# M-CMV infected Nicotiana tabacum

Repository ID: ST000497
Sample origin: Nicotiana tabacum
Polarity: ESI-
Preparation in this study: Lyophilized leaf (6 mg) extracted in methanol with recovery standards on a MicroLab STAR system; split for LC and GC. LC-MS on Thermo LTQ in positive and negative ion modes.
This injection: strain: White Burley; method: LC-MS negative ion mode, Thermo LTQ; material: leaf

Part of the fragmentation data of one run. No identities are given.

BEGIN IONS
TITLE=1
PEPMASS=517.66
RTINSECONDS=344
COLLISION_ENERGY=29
279.21 78
280.28 176
281.31 24
341.44 22
384.53 26
385.34 693
386.39 194
427.45 999
428.51 309
487.53 43
488.46 19
501.38 29
517.66 45
END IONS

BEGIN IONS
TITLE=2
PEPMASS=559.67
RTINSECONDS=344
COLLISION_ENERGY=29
427.37 999
428.44 317
559.52 16
END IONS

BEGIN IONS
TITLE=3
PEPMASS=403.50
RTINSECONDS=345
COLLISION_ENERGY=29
148.90 106
295.27 16
313.32 823
314.40 197
331.41 163
332.32 42
385.35 24
387.34 999
388.28 320
END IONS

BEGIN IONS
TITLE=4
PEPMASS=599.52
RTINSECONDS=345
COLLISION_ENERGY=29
419.32 11
523.51 41
539.58 11
541.38 999
542.38 20
563.44 18
581.51 637
END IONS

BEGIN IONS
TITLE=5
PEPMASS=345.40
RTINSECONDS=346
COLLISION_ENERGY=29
313.23 999
314.30 221
327.29 13
331.35 286
332.33 72
END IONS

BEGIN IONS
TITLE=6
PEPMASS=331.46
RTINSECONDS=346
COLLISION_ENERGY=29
313.21 999
314.22 244
331.31 261
END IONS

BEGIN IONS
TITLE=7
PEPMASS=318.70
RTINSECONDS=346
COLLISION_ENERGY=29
179.00 8
234.29 8
274.13 18
276.13 15
285.18 34
286.32 17
297.66 123
298.52 725
299.53 179
300.82 8
301.94 26
302.87 9
318.54 999
END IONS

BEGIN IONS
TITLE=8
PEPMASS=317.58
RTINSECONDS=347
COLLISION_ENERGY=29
230.96 30
285.64 26
297.38 269
298.40 999
299.52 52
300.55 40
317.67 81
END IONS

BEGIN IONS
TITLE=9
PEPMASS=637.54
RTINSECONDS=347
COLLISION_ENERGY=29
221.13 59
222.39 10
253.37 59
317.33 984
318.46 999
319.51 17
339.59 12
353.54 39
354.35 17
378.47 31
379.52 32
380.44 11
505.47 437
506.52 112
588.78 11
603.92 17
604.78 21
605.83 40
606.98 24
617.77 12
637.31 18
END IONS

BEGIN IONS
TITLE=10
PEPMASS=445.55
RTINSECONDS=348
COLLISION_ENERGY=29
190.95 115
191.94 17
295.39 56
313.32 999
314.32 201
331.36 199
332.38 45
415.35 395
416.40 138
427.39 143
428.37 52
END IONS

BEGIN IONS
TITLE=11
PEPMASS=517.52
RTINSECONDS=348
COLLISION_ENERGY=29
279.20 50
280.26 82
281.26 17
311.39 14
341.24 30
384.66 20
385.32 659
386.41 205
427.45 999
428.56 305
487.40 36
488.57 18
501.67 14
517.60 61
END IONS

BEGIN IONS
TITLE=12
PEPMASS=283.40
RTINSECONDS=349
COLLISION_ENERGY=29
129.84 11
169.10 13
183.13 11
198.08 12
211.19 18
237.65 11
238.28 11
239.29 40
254.83 14
265.22 981
266.40 192
268.08 19
283.26 999
END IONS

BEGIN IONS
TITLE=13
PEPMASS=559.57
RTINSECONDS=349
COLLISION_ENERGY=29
427.40 999
428.41 333
559.60 10
END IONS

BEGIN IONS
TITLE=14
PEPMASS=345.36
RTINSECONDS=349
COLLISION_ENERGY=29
313.28 999
314.28 209
327.20 13
331.30 283
332.30 70
END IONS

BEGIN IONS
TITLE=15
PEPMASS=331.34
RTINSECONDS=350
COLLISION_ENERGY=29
313.30 999
314.23 233
331.23 247
END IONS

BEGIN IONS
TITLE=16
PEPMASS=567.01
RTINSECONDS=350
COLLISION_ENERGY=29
237.21 27
280.37 29
282.22 38
283.30 999
284.34 27
308.26 75
309.31 62
310.38 24
311.16 23
313.40 83
324.31 51
325.29 28
431.45 23
433.40 40
475.49 78
477.26 273
489.59 31
518.61 120
519.81 26
533.23 25
534.11 28
534.77 172
535.71 92
547.63 76
548.58 46
549.59 161
550.64 76
565.48 46
END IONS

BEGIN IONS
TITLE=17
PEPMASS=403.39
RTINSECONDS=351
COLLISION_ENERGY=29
148.90 104
149.93 11
295.27 11
313.32 751
314.33 160
331.29 162
332.44 35
385.42 20
387.25 999
388.37 298
END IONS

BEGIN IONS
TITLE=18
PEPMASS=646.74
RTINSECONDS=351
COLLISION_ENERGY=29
237.22 62
261.31 22
263.24 207
264.36 32
298.18 20
347.38 123
348.35 36
363.70 31
364.37 345
365.40 555
366.42 160
367.36 54
390.54 999
391.54 249
392.55 99
393.55 22
406.48 184
407.48 42
408.62 26
598.72 147
599.73 66
614.64 319
615.67 157
616.72 819
617.83 391
627.61 721
628.63 367
629.63 147
END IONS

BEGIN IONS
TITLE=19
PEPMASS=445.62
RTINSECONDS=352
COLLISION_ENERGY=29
190.96 114
191.94 18
295.36 49
313.29 999
314.24 211
331.18 187
332.31 44
415.42 365
416.45 135
427.41 141
428.52 50
END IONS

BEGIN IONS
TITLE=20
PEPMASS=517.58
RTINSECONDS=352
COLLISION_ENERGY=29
341.36 37
385.41 683
386.49 195
427.39 999
428.41 353
487.40 35
488.42 20
501.29 30
517.40 48
END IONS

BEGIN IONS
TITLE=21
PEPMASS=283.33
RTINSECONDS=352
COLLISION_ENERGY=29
129.17 10
140.94 12
148.94 18
209.30 31
210.95 17
211.94 13
221.11 17
222.18 23
224.27 12
224.93 13
226.03 28
237.61 51
239.14 139
239.98 43
241.04 28
250.82 10
253.13 13
255.17 21
264.43 181
265.27 999
266.23 177
267.40 11
268.22 13
283.32 751
END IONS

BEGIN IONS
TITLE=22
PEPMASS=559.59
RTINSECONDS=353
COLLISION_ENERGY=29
427.37 999
428.50 329
559.70 10
END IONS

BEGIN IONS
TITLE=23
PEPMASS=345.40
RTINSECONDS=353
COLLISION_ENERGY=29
313.36 999
314.35 220
327.28 11
331.35 283
332.40 77
END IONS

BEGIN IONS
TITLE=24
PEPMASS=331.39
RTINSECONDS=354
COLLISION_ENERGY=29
313.25 999
314.23 237
331.25 265
END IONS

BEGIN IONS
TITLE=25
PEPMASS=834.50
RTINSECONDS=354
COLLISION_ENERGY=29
671.75 12
672.63 34
673.44 35
686.82 10
699.72 399
700.82 970
701.81 439
702.85 112
711.54 21
712.65 25
713.63 19
741.74 199
742.78 999
743.78 452
744.82 134
757.93 13
758.72 59
770.63 11
772.65 11
802.89 17
816.75 22
817.83 11
END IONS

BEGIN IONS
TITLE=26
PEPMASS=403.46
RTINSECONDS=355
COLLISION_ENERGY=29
148.85 111
149.86 13
295.38 15
313.38 794
314.37 160
331.32 158
332.29 44
385.46 20
387.38 999
388.38 290
END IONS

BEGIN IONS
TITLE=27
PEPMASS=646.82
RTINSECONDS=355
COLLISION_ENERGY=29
237.20 90
261.22 19
263.19 238
264.14 25
298.28 19
347.41 129
348.47 21
363.60 19
364.51 378
365.44 626
366.50 182
367.50 42
390.41 999
391.39 264
392.46 80
393.37 18
406.37 198
407.38 60
408.49 24
598.68 152
599.79 85
614.65 341
615.70 175
616.74 875
617.85 370
627.62 709
628.66 398
629.75 127
END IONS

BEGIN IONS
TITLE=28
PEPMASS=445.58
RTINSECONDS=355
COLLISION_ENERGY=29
190.94 123
192.10 18
295.25 49
313.35 999
314.36 208
331.38 188
332.41 47
415.35 366
416.46 126
427.47 151
428.56 45
END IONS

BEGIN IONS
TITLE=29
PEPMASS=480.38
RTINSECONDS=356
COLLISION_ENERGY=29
409.36 999
410.41 103
421.40 27
422.65 12
423.58 82
424.47 664
425.47 168
437.46 43
438.46 12
END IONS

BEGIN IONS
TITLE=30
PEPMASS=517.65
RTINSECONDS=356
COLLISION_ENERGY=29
281.28 74
325.35 13
341.42 32
385.39 632
386.38 197
403.35 16
427.42 999
428.49 324
487.37 33
501.26 12
517.57 55
END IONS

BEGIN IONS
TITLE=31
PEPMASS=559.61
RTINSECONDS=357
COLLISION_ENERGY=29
427.40 999
428.41 304
END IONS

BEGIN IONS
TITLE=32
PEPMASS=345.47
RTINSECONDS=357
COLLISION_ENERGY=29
313.21 999
314.29 236
327.28 12
331.29 284
332.35 77
END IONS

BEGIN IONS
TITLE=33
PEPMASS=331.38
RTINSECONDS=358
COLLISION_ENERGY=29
313.38 999
314.36 186
331.38 240
END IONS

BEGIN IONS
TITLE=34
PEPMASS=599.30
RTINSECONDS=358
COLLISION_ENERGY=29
465.45 11
523.60 38
541.41 999
557.50 10
563.57 16
581.49 662
END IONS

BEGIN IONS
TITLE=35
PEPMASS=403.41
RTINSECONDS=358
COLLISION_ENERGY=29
148.86 111
149.98 13
295.37 13
313.26 783
314.26 178
331.21 165
332.34 44
385.38 17
387.37 999
388.39 306
END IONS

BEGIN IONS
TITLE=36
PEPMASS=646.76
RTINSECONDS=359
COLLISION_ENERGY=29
237.20 53
263.21 243
264.28 45
268.31 23
298.40 21
347.35 133
348.41 28
364.38 365
365.48 643
366.42 126
367.52 42
388.36 27
390.43 999
391.39 255
392.38 68
406.31 195
407.42 55
408.59 20
587.72 22
598.69 183
599.73 73
614.72 333
615.78 217
616.72 861
617.73 327
627.64 686
628.63 396
629.64 195
END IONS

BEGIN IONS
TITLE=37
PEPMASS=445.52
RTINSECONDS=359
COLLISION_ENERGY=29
190.97 128
192.00 18
295.21 54
296.38 13
313.28 999
314.26 204
331.31 196
332.29 55
415.45 398
416.39 122
427.46 156
428.59 49
END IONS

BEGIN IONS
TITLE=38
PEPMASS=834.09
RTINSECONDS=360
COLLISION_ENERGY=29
670.70 11
671.65 51
672.74 26
685.59 16
699.82 322
700.72 999
701.76 487
702.79 125
711.61 34
712.55 26
741.88 271
742.74 987
743.74 420
744.82 162
770.65 31
771.49 22
772.51 15
816.72 23
END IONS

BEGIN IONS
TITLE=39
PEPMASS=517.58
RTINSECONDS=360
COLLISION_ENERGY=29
325.30 11
341.46 45
385.38 657
386.50 208
427.36 999
428.42 342
487.40 34
488.39 20
501.40 15
517.43 43
END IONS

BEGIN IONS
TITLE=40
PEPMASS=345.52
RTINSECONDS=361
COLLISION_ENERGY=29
313.27 999
314.30 228
327.23 12
331.32 270
332.35 77
END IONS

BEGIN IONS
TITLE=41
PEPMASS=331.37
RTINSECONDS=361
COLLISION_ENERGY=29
313.28 999
314.26 237
331.26 251
END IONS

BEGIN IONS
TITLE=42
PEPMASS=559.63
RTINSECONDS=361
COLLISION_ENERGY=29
427.39 999
428.42 346
END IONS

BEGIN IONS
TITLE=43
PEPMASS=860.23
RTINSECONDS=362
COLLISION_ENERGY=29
580.45 30
597.64 26
600.62 65
603.79 27
697.51 141
698.73 497
699.69 467
711.77 111
712.73 125
713.91 42
724.67 78
725.55 890
726.69 215
727.76 471
728.81 165
731.63 24
737.51 54
738.55 53
769.68 345
770.88 274
784.02 161
784.65 999
796.74 96
797.68 59
799.05 24
816.78 43
842.03 70
843.89 41
END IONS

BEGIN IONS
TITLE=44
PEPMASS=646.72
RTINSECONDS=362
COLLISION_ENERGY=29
237.15 59
261.36 24
263.23 234
264.32 35
347.36 117
348.39 34
364.34 381
365.40 576
366.45 139
367.37 33
388.40 19
390.53 999
391.47 243
392.49 63
393.45 18
406.50 193
407.51 43
408.56 20
598.64 123
599.77 54
613.93 31
614.72 305
615.74 167
616.71 811
617.71 348
627.69 470
628.59 267
629.70 109
END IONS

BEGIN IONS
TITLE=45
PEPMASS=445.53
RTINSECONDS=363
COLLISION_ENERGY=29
190.85 130
192.03 18
295.33 56
296.49 12
313.38 999
314.36 172
331.29 187
332.42 47
415.49 382
416.44 129
427.40 139
428.55 50
END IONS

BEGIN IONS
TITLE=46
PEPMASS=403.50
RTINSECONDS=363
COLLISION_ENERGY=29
148.89 111
149.93 11
295.18 12
313.29 818
314.29 167
331.36 162
332.35 42
385.42 18
387.34 999
388.28 285
END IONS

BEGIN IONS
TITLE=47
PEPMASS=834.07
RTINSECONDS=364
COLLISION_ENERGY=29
671.71 43
672.58 21
685.55 11
699.20 32
699.95 351
700.83 975
701.77 474
702.82 111
711.73 33
712.58 17
742.03 289
742.87 999
743.80 469
744.85 132
770.76 17
771.81 12
816.93 14
817.90 16
END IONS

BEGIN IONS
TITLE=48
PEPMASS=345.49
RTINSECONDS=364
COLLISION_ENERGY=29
313.37 999
314.36 204
331.28 280
332.35 71
END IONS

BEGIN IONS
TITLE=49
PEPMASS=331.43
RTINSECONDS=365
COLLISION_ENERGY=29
313.38 999
314.36 219
331.32 250
END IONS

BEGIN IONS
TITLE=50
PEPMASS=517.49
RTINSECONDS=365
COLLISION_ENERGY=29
311.32 13
341.32 30
342.33 13
385.42 713
386.54 191
427.35 999
428.52 365
487.25 43
501.35 16
517.52 55
END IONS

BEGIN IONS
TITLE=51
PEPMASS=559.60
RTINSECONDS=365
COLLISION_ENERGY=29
427.48 999
428.43 301
559.58 13
END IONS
